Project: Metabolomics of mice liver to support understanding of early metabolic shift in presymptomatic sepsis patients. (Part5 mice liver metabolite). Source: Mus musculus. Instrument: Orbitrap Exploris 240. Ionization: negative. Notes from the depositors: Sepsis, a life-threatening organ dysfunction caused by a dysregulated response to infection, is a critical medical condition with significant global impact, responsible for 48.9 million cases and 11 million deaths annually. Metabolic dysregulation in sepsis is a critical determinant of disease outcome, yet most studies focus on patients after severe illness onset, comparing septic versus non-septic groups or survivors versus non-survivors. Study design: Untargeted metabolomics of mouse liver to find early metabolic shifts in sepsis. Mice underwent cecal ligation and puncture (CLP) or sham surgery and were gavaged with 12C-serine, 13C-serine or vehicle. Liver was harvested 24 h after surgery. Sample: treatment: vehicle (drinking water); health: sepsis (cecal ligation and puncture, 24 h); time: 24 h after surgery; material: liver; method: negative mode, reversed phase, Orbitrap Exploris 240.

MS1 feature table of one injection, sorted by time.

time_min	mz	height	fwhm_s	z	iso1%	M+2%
2.09	201.038	1.1e5	4	-	-	-
2.09	214.897	9.4e4	6	-	-	-
2.09	71.014	9.3e4	4	-	-	-
2.09	242.979	9.1e4	4	-	-	-
2.09	225.957	7.7e4	4	-	-	-
2.09	306.936	7.4e4	4	-	-	-
2.09	323.007	5.9e4	3	-	-	-
2.09	303.936	5.0e4	4	-	-	-
2.09	216.894	4.8e4	6	-	-	-
2.09	411.895	4.6e4	4	-	-	-
2.09	390.906	4.6e4	4	-	-	-
2.09	234.915	4.5e4	7	-	-	-
2.09	201.071	4.4e4	4	-	-	-
2.09	416.142	4.2e4	11	-	-	-
2.09	236.971	4.1e4	3	-	-	-
2.09	218.982	3.8e4	4	-	-	-
2.09	305.937	3.7e4	4	-	-	-
2.11	187.978	2.9e5	4	-	-	-
2.11	188.949	2.7e5	4	-	-	-
2.11	229.952	2.7e5	4	1	11	12
2.11	173.962	2.3e5	4	-	-	-
2.11	144.959	1.8e5	4	-	-	-
2.11	183.947	1.7e5	4	-	-	-
2.11	185.963	1.6e5	4	-	-	-
2.11	244.968	1.5e5	4	-	-	-
2.11	87.009	1.4e5	4	-	-	-
2.11	155.952	1.4e5	4	-	-	-
2.11	376.926	1.2e5	4	-	-	-
2.11	227.973	1.2e5	4	-	-	-
2.11	375.918	9.1e4	4	-	-	-
2.11	410.887	6.9e4	4	-	-	-
2.11	199.978	6.5e4	4	-	-	-
2.11	267.944	6.0e4	5	-	-	-
2.11	240.984	5.6e4	4	-	-	-
2.11	322.871	5.0e4	5	-	-	-
2.11	455.947	4.8e4	3	-	-	-
2.11	196.957	4.5e4	6	-	-	-
2.11	300.937	4.4e4	3	-	-	-
2.11	228.937	3.9e4	4	-	-	-
2.11	432.917	3.7e4	3	-	-	-
2.12	420.916	1.6e5	5	1	24	-
2.12	332.900	1.4e5	5	1	12	28
2.12	464.943	1.0e5	4	1	23	-
2.12	188.921	8.9e4	6	-	-	-
2.12	392.885	8.7e4	5	1	20	-
2.12	189.957	5.8e4	9	-	-	-
2.12	535.830	5.7e4	5	-	-	-
2.12	143.952	5.6e4	7	-	-	-
2.13	346.880	2.1e5	6	1	12	-
2.13	377.898	8.6e4	6	1	14	38
2.13	179.928	6.5e4	9	-	-	-
2.13	367.869	5.8e4	6	-	-	-
2.13	262.087	5.1e4	4	-	-	-
2.14	262.909	1.8e5	9	-	-	-
2.14	223.918	1.6e5	11	-	-	-
2.14	259.910	1.3e5	6	-	-	-
2.14	260.909	1.2e5	9	-	-	-
2.14	233.947	1.2e5	10	-	-	-
2.14	169.899	7.2e4	11	-	-	-
2.14	261.910	6.7e4	7	-	-	-
2.14	482.102	4.5e4	4	-	-	-
2.15	256.911	1.0e5	7	-	-	-
2.15	334.880	8.5e4	9	-	-	-
2.15	264.912	7.2e4	9	-	-	-
2.15	258.909	6.6e4	9	-	-	-
2.15	422.896	3.6e4	6	-	-	-
2.17	244.130	1.9e5	4	1	9	-
2.17	379.877	6.7e4	10	1	16	31
2.18	183.848	6.3e4	6	-	-	-
2.18	369.848	6.2e4	7	-	-	-
2.18	189.858	4.8e4	5	-	-	-
2.18	228.099	4.5e4	4	-	-	-
2.18	185.845	4.4e4	6	-	-	-
2.18	238.858	3.9e4	6	-	-	-
2.21	341.984	6.3e4	4	-	-	-
2.21	343.981	5.0e4	4	-	-	-
2.21	352.013	4.8e4	4	-	-	-
2.21	173.093	4.5e4	4	-	-	-
2.21	362.042	3.8e4	4	-	-	-
2.25	100.934	1.9e5	8	-	-	-
2.25	123.902	1.3e5	6	-	-	-
2.25	201.957	4.4e4	8	-	-	-
2.29	102.934	7.5e4	9	-	-	-
2.31	116.929	2.4e5	23	-	-	-
2.33	123.902	1.4e5	13	-	-	-
2.33	274.859	8.2e4	130	1	16	-
2.33	237.055	6.8e4	4	-	-	-
2.34	157.872	2.2e5	11	-	-	-
2.34	148.044	2.1e5	4	-	-	-
2.34	396.012	1.7e5	3	-	-	-
2.34	293.975	1.6e5	4	-	-	-
2.34	282.937	1.4e5	3	-	-	-
2.34	360.953	1.1e5	3	-	-	-
2.34	451.905	1.1e5	3	1	28	-
2.34	272.909	1.0e5	4	-	-	-
2.34	248.976	9.7e4	3	-	-	-
2.34	283.945	9.1e4	3	-	-	-
2.34	301.982	7.9e4	3	-	-	-
2.34	614.838	7.1e4	3	-	-	-
2.34	336.992	7.0e4	3	-	-	-
